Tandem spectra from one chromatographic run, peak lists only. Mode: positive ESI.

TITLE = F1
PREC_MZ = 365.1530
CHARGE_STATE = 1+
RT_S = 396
             #    mass/charge      abundance
             1        109.953            553
             2        138.107           9999
             3        139.105            713
             4        182.095            888
             5        249.132            601
             6        252.292            637
             7        253.090           1058
             8        290.890            559
             9        308.341           1527
            10        319.127           1180
            11        320.332           1179
            12        321.173           1848
            13        322.018            630
            14        322.893            972
            15        338.082            641
            16        347.237           4543
            17        348.103           1958
            18        349.106            567

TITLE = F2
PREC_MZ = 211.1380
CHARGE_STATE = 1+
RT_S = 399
             #    mass/charge      abundance
             1        169.057           6728
             2        170.084           1200
             3        193.077           9999
             4        194.073           1996
             5        204.970           2226
             6        206.159           1748
             7        207.112            911

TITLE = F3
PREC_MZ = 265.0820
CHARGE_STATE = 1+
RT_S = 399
             #    mass/charge      abundance
             1        167.065           2551
             2        169.095           1983
             3        193.048            873
             4        195.016           3217
             5        206.027            732
             6        211.097           2208
             7        212.125            825
             8        220.113            746
             9        222.114           5058
            10        223.153           9999
            11        224.176           1059
            12        235.112           7460
            13        236.084           6567
            14        237.041           6576
            15        238.067           1428
            16        246.076            810
            17        247.065           4072
            18        248.045           1490

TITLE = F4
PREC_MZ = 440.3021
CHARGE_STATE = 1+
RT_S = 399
             #    mass/charge      abundance
             1        226.123            818
             2        243.004           1111
             3        244.192            997
             4        254.219           1586
             5        297.189           1135
             6        298.100            584
             7        306.082            523
             8        325.165           3440
             9        326.183           3691
            10        377.154           2206
            11        378.140            657
            12        394.124            653
            13        405.155           3213
            14        406.176            776
            15        412.235           1937
            16        413.348            621
            17        422.237           9999
            18        423.266           1534

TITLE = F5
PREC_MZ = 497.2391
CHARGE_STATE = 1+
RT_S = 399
             #    mass/charge      abundance
             1        240.264            370
             2        297.093            365
             3        368.121           1276
             4        382.164            322
             5        383.192           1048
             6        405.131            612
             7        434.237            467
             8        439.133           1560
             9        440.084            793
            10        451.305            856
            11        461.168            428
            12        462.190           2015
            13        468.249           2151
            14        469.226            944
            15        470.375            317
            16        478.276           2361
            17        479.233           9999
            18        480.170            942

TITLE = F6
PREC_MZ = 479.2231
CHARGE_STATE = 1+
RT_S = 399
             #    mass/charge      abundance
             1        226.013            753
             2        254.210            479
             3        297.235            461
             4        311.087            470
             5        337.162           1223
             6        377.251            818
             7        378.206            436
             8        380.150           1445
             9        405.215           3249
            10        409.034            438
            11        422.183            574
            12        434.232           1122
            13        450.287            521
            14        451.211           9999
            15        452.223           2239
            16        461.264           6396
            17        462.246           5639
            18        463.049            576

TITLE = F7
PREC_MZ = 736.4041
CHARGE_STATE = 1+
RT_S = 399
             #    mass/charge      abundance
             1        393.101           1865
             2        424.082           1535
             3        454.424           1667
             4        662.464           4597
             5        663.969           1899
             6        691.282           1711
             7        699.202           1897
             8        700.287           2658
             9        701.438           3794
            10        702.333           1970
            11        708.519           2289
            12        710.214           1731
            13        713.455           2356
            14        717.315           7192
            15        718.327           9999
            16        719.230           9081
            17        723.670           1640
            18        727.514           4641

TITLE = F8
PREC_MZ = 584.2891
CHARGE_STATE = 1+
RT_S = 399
             #    mass/charge      abundance
             1        325.345           1014
             2        340.349           1044
             3        340.986            848
             4        367.228           8402
             5        368.298           1212
             6        396.098           2499
             7        407.109           1207
             8        414.234           5908
             9        415.139           3481
            10        424.265           5483
            11        426.471            782
            12        454.389            759
            13        467.261           3576
            14        468.398           1764
            15        477.215           1463
            16        495.229           9999
            17        496.109           2580
            18        566.250           1819

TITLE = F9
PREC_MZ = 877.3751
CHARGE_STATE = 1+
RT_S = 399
             #    mass/charge      abundance
             1        387.228           1017
             2        388.052            476
             3        406.139            505
             4        407.053            363
             5        415.341           1698
             6        463.118           1411
             7        532.195            619
             8        640.317            643
             9        641.496            471
            10        730.299           2291
            11        731.212           1008
            12        832.166            370
            13        849.328           9999
            14        850.333           3506

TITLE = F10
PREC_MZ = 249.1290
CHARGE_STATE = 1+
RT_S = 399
             #    mass/charge      abundance
             1        167.061            305
             2        181.073            400
             3        193.124           1880
             4        204.084            527
             5        206.096           2086
             6        207.104           1749
             7        219.107            432
             8        220.187            586
             9        221.153           9999
            10        222.099           1488
            11        223.078            677
            12        231.076            437

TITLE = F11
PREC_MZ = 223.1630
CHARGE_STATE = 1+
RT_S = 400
             #    mass/charge      abundance
             1        167.091           9999
             2        168.069           1147
             3        185.088           1612
             4        195.082           2605
             5        196.091            429
             6        204.127           2230
             7        205.095           1266
             8        206.114           1566
             9        207.120           1346
            10        218.113            488
            11        219.153            646

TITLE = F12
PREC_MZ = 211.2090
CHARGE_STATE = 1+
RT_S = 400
             #    mass/charge      abundance
             1        167.144            816
             2        169.101           3994
             3        170.034            443
             4        193.129           5048
             5        194.124            749
             6        204.056            306
             7        205.121           7001
             8        206.119           9999
             9        207.103           1819

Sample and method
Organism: Trichophyton erinacei
Acquired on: Orbitrap Fusion
Material: culture broth extract
Extract: HP-20 resin, acetone eluate
Medium: Sabouraud dextrose broth
Strain: IMI 101051
Project: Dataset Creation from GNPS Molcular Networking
